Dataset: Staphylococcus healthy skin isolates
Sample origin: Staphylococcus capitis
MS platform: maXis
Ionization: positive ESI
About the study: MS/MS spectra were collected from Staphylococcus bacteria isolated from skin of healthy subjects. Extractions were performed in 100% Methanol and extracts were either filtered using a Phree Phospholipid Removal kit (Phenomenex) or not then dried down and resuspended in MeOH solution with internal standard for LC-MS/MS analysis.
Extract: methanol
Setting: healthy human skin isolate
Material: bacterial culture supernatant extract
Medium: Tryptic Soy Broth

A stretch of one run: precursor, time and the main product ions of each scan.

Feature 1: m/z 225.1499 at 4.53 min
mz_array <- c(125.134, 182.161, 208.105, 210.092, 225.150)
intensity_array <- c(5, 8, 4, 4, 100)

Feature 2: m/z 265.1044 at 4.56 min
mz_array <- c(120.083, 137.081, 150.051, 169.056, 236.224, 243.066, 265.105)
intensity_array <- c(8, 7, 5, 5, 2, 3, 100)

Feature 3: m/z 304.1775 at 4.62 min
mz_array <- c(113.040, 113.061, 113.127, 114.066, 130.043, 155.074, 178.086, 187.960, 199.155, 201.081, 237.092, 250.229, 256.110, 257.149, 261.120, 261.157, 270.188, 287.121, 299.896)
intensity_array <- c(12, 100, 5, 11, 6, 8, 10, 9, 4, 7, 5, 9, 10, 3, 8, 10, 5, 7, 9)

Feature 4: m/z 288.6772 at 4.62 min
mz_array <- c(110.061, 113.036, 113.058, 116.074, 162.085, 174.099, 186.103, 235.170, 242.167, 244.074, 287.152)
intensity_array <- c(18, 17, 100, 38, 14, 26, 18, 11, 16, 26, 18)

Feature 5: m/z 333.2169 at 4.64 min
mz_array <- c(113.061, 120.064, 124.086, 141.134, 173.131, 182.084, 217.102, 229.123, 229.158, 232.092, 234.152, 236.145, 244.212, 245.112, 246.140, 269.074, 287.035, 287.090, 288.093, 289.031, 297.236, 333.218)
intensity_array <- c(39, 29, 18, 23, 21, 40, 32, 24, 46, 26, 100, 19, 27, 27, 26, 25, 19, 41, 19, 34, 19, 45)

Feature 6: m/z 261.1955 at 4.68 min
mz_array <- c(113.065, 121.017, 123.044, 135.073, 135.095, 136.064, 147.084, 149.110, 167.120, 184.793, 197.155, 203.158, 219.103, 243.177, 261.193)
intensity_array <- c(17, 16, 24, 14, 26, 15, 16, 18, 13, 10, 16, 9, 24, 15, 100)

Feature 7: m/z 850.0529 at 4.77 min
mz_array <- c(161.023, 183.091, 201.082, 229.153, 248.923, 264.175, 268.015, 319.932, 350.973, 367.173, 374.160, 394.227, 451.936, 562.253, 572.211, 655.983, 675.978, 807.922, 808.009, 808.949, 809.007, 850.058)
intensity_array <- c(8, 7, 7, 8, 9, 7, 7, 13, 7, 13, 9, 8, 7, 7, 7, 7, 20, 14, 100, 8, 25, 41)

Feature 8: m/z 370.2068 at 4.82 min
mz_array <- c(116.059, 183.164, 188.044, 203.094, 205.073, 206.063, 215.131, 229.126, 229.157, 230.155, 231.121, 232.115, 273.085, 273.134, 274.135, 301.130, 302.123, 302.145, 303.143, 305.970, 313.150, 346.069)
intensity_array <- c(6, 11, 11, 6, 8, 26, 6, 15, 100, 21, 14, 6, 14, 50, 24, 62, 14, 9, 10, 9, 6, 9)

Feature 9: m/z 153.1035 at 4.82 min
mz_array <- c(109.077, 121.078, 135.094, 153.102)
intensity_array <- c(24, 17, 51, 100)

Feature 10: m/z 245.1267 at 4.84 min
mz_array <- c(211.144, 226.122, 238.872)
intensity_array <- c(100, 96, 83)

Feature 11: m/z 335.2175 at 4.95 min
mz_array <- c(110.075, 132.104, 181.118, 185.071, 185.103, 205.133, 237.123, 265.117, 267.143, 269.953, 272.132, 293.094, 302.039, 304.159, 308.980, 316.127, 316.711, 317.176, 320.122, 331.121, 333.206, 335.219)
intensity_array <- c(15, 9, 7, 5, 6, 13, 8, 5, 8, 8, 8, 9, 10, 7, 5, 8, 5, 9, 8, 5, 8, 100)

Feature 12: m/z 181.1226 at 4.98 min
mz_array <- c(91.048, 100.130, 120.080, 163.093, 165.090)
intensity_array <- c(62, 25, 100, 85, 68)

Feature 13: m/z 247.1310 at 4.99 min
mz_array <- c(135.918, 181.157, 207.098, 219.169, 242.052, 245.132, 247.130)
intensity_array <- c(2, 7, 6, 6, 7, 9, 100)

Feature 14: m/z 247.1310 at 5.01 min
mz_array <- c(109.015, 123.120, 129.095, 205.162, 244.093, 247.128)
intensity_array <- c(13, 23, 14, 8, 13, 100)

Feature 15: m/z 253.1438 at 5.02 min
mz_array <- c(123.137, 137.060, 151.090, 176.119, 209.117, 210.125, 225.151, 226.152, 229.047, 253.143)
intensity_array <- c(1, 5, 4, 7, 6, 11, 45, 13, 3, 100)

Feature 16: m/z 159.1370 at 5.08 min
mz_array <- c(83.052, 94.122, 103.075, 107.069, 114.091, 123.113, 159.134)
intensity_array <- c(20, 7, 24, 23, 16, 18, 100)

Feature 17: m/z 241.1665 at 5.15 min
mz_array <- c(105.024, 107.048, 108.040, 140.957, 157.057, 224.145, 225.140, 241.168)
intensity_array <- c(17, 16, 18, 10, 10, 9, 10, 100)

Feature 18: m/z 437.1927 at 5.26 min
mz_array <- c(146.028, 211.136, 229.045, 239.965, 287.097, 294.202, 310.172, 319.093, 323.252, 375.996, 398.991, 416.159, 430.004, 435.165, 435.296)
intensity_array <- c(73, 66, 57, 39, 70, 37, 34, 59, 34, 57, 16, 41, 81, 100, 63)

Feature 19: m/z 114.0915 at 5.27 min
mz_array <- c(83.064, 114.092)
intensity_array <- c(32, 100)

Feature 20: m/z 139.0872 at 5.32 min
mz_array <- c(109.077, 112.142, 121.076, 122.078, 139.089)
intensity_array <- c(9, 4, 18, 7, 100)

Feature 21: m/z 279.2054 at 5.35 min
mz_array <- c(112.945, 176.100, 197.040, 237.122, 238.123, 247.183, 250.874, 264.198, 279.205)
intensity_array <- c(4, 9, 4, 7, 17, 37, 11, 10, 100)

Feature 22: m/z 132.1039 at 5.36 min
mz_array <- c(84.959, 86.097, 128.846, 132.103)
intensity_array <- c(17, 70, 5, 100)

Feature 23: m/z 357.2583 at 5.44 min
mz_array <- c(112.068, 172.980, 211.167, 212.143, 219.145, 227.191, 236.077, 239.118, 245.093, 245.127, 257.154, 271.182, 301.192, 302.183, 311.209, 322.996, 327.067, 327.177, 327.247, 328.253, 337.983, 338.102)
intensity_array <- c(10, 9, 16, 28, 13, 11, 12, 17, 10, 18, 11, 23, 100, 23, 32, 9, 13, 13, 19, 10, 17, 11)

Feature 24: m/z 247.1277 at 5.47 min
mz_array <- c(205.086, 206.046, 211.093, 243.078)
intensity_array <- c(88, 100, 95, 86)

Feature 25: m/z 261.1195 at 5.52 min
mz_array <- c(86.020, 162.052, 169.162, 173.065, 187.073, 202.045, 203.076, 219.098, 219.114, 221.156)
intensity_array <- c(31, 66, 93, 100, 61, 58, 54, 97, 78, 81)

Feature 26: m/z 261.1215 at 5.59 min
mz_array <- c(148.903, 210.961, 215.019, 219.121, 237.126, 261.125)
intensity_array <- c(12, 15, 20, 23, 12, 100)

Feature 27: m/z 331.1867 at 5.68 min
mz_array <- c(99.854, 173.132, 199.101, 260.125, 273.096, 276.161, 300.811, 321.103, 331.187)
intensity_array <- c(1, 5, 4, 3, 1, 10, 3, 2, 100)

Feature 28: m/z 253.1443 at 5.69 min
mz_array <- c(165.055, 166.063, 179.088, 195.107, 196.097, 197.081, 210.090, 221.121, 222.118)
intensity_array <- c(100, 26, 26, 27, 22, 68, 18, 58, 29)

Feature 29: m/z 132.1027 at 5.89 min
mz_array <- c(86.097, 132.103)
intensity_array <- c(20, 100)

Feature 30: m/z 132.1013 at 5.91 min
mz_array <- c(86.100, 132.103)
intensity_array <- c(77, 100)

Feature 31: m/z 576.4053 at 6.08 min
mz_array <- c(99.980, 104.055, 105.072, 120.073, 129.098, 165.094, 197.133, 199.165, 201.098, 235.133, 278.233, 299.166, 301.188, 312.182, 317.169, 330.172, 342.141, 369.186, 374.115, 405.127, 447.222, 559.382)
intensity_array <- c(45, 40, 73, 86, 50, 55, 75, 50, 55, 47, 45, 100, 50, 47, 93, 43, 42, 53, 48, 42, 56, 77)

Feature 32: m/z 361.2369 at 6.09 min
mz_array <- c(228.873, 250.189, 263.133, 288.957, 321.001, 345.171, 358.714, 361.235)
intensity_array <- c(9, 20, 13, 19, 15, 14, 5, 100)

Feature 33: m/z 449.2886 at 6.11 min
mz_array <- c(199.075, 264.131, 272.937, 273.139, 337.158, 338.670, 345.686, 401.178, 427.054, 449.285)
intensity_array <- c(18, 7, 11, 15, 20, 7, 4, 15, 25, 100)

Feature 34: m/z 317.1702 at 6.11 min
mz_array <- c(241.021, 260.083, 262.144, 278.140, 293.100, 295.092, 313.108, 315.111, 315.158)
intensity_array <- c(10, 12, 8, 6, 7, 9, 12, 16, 100)

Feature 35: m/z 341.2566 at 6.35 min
mz_array <- c(86.101, 197.127, 229.132, 256.124, 256.161, 265.132, 277.117, 283.173, 283.213, 284.174, 285.122, 285.198, 286.187, 295.179, 311.194, 312.197, 316.181, 317.068, 317.182, 325.217, 327.234, 341.258)
intensity_array <- c(8, 4, 7, 3, 10, 4, 6, 5, 3, 4, 4, 31, 4, 5, 5, 6, 6, 3, 4, 4, 4, 100)

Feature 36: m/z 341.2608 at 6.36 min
mz_array <- c(166.039, 183.090, 229.134, 230.141, 240.179, 242.139, 244.133, 244.867, 247.080, 267.145, 279.154, 283.141, 285.197, 295.118, 298.010, 301.135, 305.250, 323.175, 325.132, 326.238, 341.259)
intensity_array <- c(2, 5, 2, 4, 3, 5, 2, 3, 4, 4, 3, 5, 13, 4, 4, 3, 5, 3, 5, 3, 100)

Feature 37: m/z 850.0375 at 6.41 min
mz_array <- c(181.054, 193.981, 197.133, 203.071, 228.912, 229.925, 299.939, 316.160, 337.915, 433.145, 459.979, 563.991, 583.995, 670.830, 672.929, 675.957, 695.966, 807.904, 807.993, 808.994, 810.980, 850.037)
intensity_array <- c(15, 19, 12, 15, 10, 15, 14, 11, 11, 12, 12, 12, 11, 11, 11, 21, 15, 10, 100, 29, 12, 62)

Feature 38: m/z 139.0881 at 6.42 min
mz_array <- c(93.599, 121.073)
intensity_array <- c(100, 78)

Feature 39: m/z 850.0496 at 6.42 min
mz_array <- c(175.982, 228.182, 230.926, 243.194, 264.927, 299.934, 368.238, 431.943, 543.965, 573.993, 618.508, 635.934, 655.979, 675.975, 676.993, 681.095, 708.951, 765.998, 793.344, 808.005, 809.008, 850.046)
intensity_array <- c(9, 10, 7, 8, 6, 7, 6, 10, 20, 6, 9, 6, 6, 15, 9, 6, 8, 7, 6, 100, 20, 36)

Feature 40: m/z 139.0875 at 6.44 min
mz_array <- c(121.078, 139.085)
intensity_array <- c(29, 100)

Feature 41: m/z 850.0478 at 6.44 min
mz_array <- c(279.917, 313.140, 322.931, 328.979, 338.929, 339.950, 359.946, 363.800, 434.160, 461.151, 471.951, 563.995, 583.971, 675.947, 675.997, 676.974, 807.333, 807.910, 808.002, 808.921, 809.004, 850.049)
intensity_array <- c(13, 7, 10, 8, 8, 9, 9, 9, 10, 7, 18, 9, 11, 16, 14, 9, 13, 20, 100, 7, 13, 28)

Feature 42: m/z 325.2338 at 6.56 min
mz_array <- c(86.098, 167.123, 244.125, 262.266, 269.325, 270.176, 309.076, 323.156, 325.233)
intensity_array <- c(14, 11, 6, 7, 4, 7, 13, 11, 100)

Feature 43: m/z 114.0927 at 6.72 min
mz_array <- c(113.968, 114.062, 114.093)
intensity_array <- c(26, 27, 100)

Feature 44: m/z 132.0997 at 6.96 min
mz_array <- c(86.082, 86.097, 121.968, 132.099)
intensity_array <- c(14, 42, 16, 100)

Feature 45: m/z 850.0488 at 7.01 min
mz_array <- c(147.109, 254.982, 259.918, 289.018, 307.983, 381.177, 477.879, 482.197, 515.945, 563.966, 564.011, 581.469, 617.286, 655.971, 675.985, 676.955, 807.813, 807.905, 808.003, 809.009, 810.018, 850.046)
intensity_array <- c(13, 13, 14, 10, 10, 10, 10, 12, 13, 13, 11, 11, 10, 11, 18, 12, 11, 23, 100, 27, 11, 40)

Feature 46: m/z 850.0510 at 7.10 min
mz_array <- c(290.111, 319.936, 322.842, 346.985, 359.919, 369.986, 383.096, 441.898, 451.951, 472.981, 473.060, 502.729, 523.949, 537.851, 543.956, 543.983, 553.614, 584.287, 675.995, 807.996, 808.993, 850.046)
intensity_array <- c(6, 9, 8, 8, 6, 7, 6, 7, 13, 7, 7, 7, 18, 8, 8, 9, 8, 7, 8, 100, 7, 40)

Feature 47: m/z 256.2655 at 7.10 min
mz_array <- c(124.086, 130.122, 158.158, 197.107, 209.811, 251.911, 253.248)
intensity_array <- c(82, 41, 100, 70, 30, 70, 21)

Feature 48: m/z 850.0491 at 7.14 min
mz_array <- c(142.947, 161.031, 236.959, 271.936, 297.959, 329.125, 339.064, 348.973, 378.135, 403.192, 403.962, 515.957, 520.162, 520.258, 523.140, 675.973, 808.001, 808.088, 808.956, 809.006, 810.018, 850.059)
intensity_array <- c(15, 13, 11, 10, 13, 11, 12, 16, 12, 12, 11, 11, 12, 17, 16, 18, 100, 17, 13, 13, 13, 46)

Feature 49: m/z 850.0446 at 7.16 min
mz_array <- c(174.075, 233.016, 256.821, 300.104, 307.111, 312.772, 318.786, 328.935, 338.737, 363.167, 415.078, 416.254, 431.936, 432.252, 475.282, 543.962, 646.045, 675.971, 807.998, 808.951, 809.002, 850.045)
intensity_array <- c(13, 11, 12, 12, 14, 11, 15, 13, 15, 15, 14, 10, 11, 11, 13, 16, 11, 30, 100, 22, 29, 29)

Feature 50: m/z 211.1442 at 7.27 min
mz_array <- c(98.061, 99.057, 211.141)
intensity_array <- c(16, 7, 100)

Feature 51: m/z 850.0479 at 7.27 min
mz_array <- c(192.957, 226.099, 245.926, 287.998, 319.940, 321.946, 340.004, 431.939, 466.510, 500.977, 517.034, 544.979, 551.525, 583.977, 675.888, 695.996, 807.801, 807.915, 808.000, 808.978, 846.457, 850.040)
intensity_array <- c(10, 10, 12, 9, 14, 10, 11, 11, 12, 11, 10, 11, 10, 12, 13, 14, 12, 10, 100, 15, 10, 20)

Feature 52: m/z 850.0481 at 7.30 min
mz_array <- c(228.896, 231.068, 236.957, 256.961, 288.012, 302.990, 327.992, 339.936, 543.971, 563.978, 581.938, 675.945, 675.996, 807.934, 807.990, 808.010, 808.921, 808.964, 809.008, 810.005, 810.063, 850.060)
intensity_array <- c(15, 15, 19, 19, 14, 18, 26, 12, 21, 13, 17, 15, 24, 40, 100, 90, 17, 14, 20, 15, 25, 36)

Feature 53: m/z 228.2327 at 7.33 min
mz_array <- c(138.091, 141.102, 181.083, 182.091, 187.927, 209.102, 211.107, 213.148)
intensity_array <- c(22, 56, 18, 43, 31, 36, 100, 61)

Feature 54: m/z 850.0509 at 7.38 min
mz_array <- c(95.877, 236.952, 238.959, 246.910, 256.972, 289.913, 317.912, 319.936, 359.954, 375.206, 471.976, 523.921, 550.147, 563.975, 605.970, 634.742, 655.964, 675.958, 675.985, 807.922, 807.984, 808.999)
intensity_array <- c(13, 13, 15, 11, 12, 12, 11, 13, 16, 13, 15, 11, 13, 18, 13, 11, 14, 37, 38, 22, 100, 29)

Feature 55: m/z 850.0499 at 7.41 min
mz_array <- c(230.924, 236.954, 271.940, 276.977, 299.919, 307.113, 389.983, 391.924, 451.957, 465.880, 469.967, 471.964, 475.200, 563.902, 563.971, 675.990, 679.426, 714.382, 807.934, 808.010, 809.011, 850.045)
intensity_array <- c(10, 11, 12, 8, 11, 8, 8, 8, 8, 8, 10, 9, 8, 9, 13, 15, 13, 9, 22, 100, 14, 29)

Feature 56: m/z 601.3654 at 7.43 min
mz_array <- c(161.081, 205.121, 219.162, 220.179, 267.121, 268.124, 323.183, 415.182, 416.182, 416.967, 423.878, 433.187, 471.200, 471.245, 489.251, 489.367, 490.250, 527.306, 529.302, 546.318, 583.367, 599.329)
intensity_array <- c(13, 9, 16, 17, 60, 16, 100, 12, 20, 17, 16, 22, 14, 36, 45, 10, 35, 37, 9, 12, 10, 13)

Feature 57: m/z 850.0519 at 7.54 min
mz_array <- c(175.993, 227.932, 245.941, 247.938, 276.971, 299.921, 339.940, 346.982, 359.893, 371.998, 389.993, 391.938, 431.956, 471.956, 543.971, 544.960, 563.965, 655.998, 675.944, 808.005, 808.990, 850.042)
intensity_array <- c(9, 13, 21, 9, 9, 8, 8, 8, 8, 8, 11, 10, 10, 13, 11, 8, 12, 9, 16, 100, 35, 34)

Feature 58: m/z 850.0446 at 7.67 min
mz_array <- c(193.000, 227.900, 248.938, 301.152, 316.913, 317.924, 319.889, 327.924, 328.970, 339.942, 360.927, 412.952, 429.738, 555.447, 563.896, 563.999, 675.986, 783.055, 807.925, 808.002, 808.936, 808.996)
intensity_array <- c(12, 10, 11, 10, 12, 10, 10, 12, 10, 17, 10, 12, 9, 10, 14, 11, 13, 11, 35, 100, 11, 17)

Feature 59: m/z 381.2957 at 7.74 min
mz_array <- c(135.105, 165.157, 345.312, 346.322, 379.156)
intensity_array <- c(71, 59, 100, 77, 49)

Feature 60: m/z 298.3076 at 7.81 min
mz_array <- c(180.897, 213.016, 239.115, 239.239, 257.240, 257.278)
intensity_array <- c(56, 89, 93, 98, 68, 100)
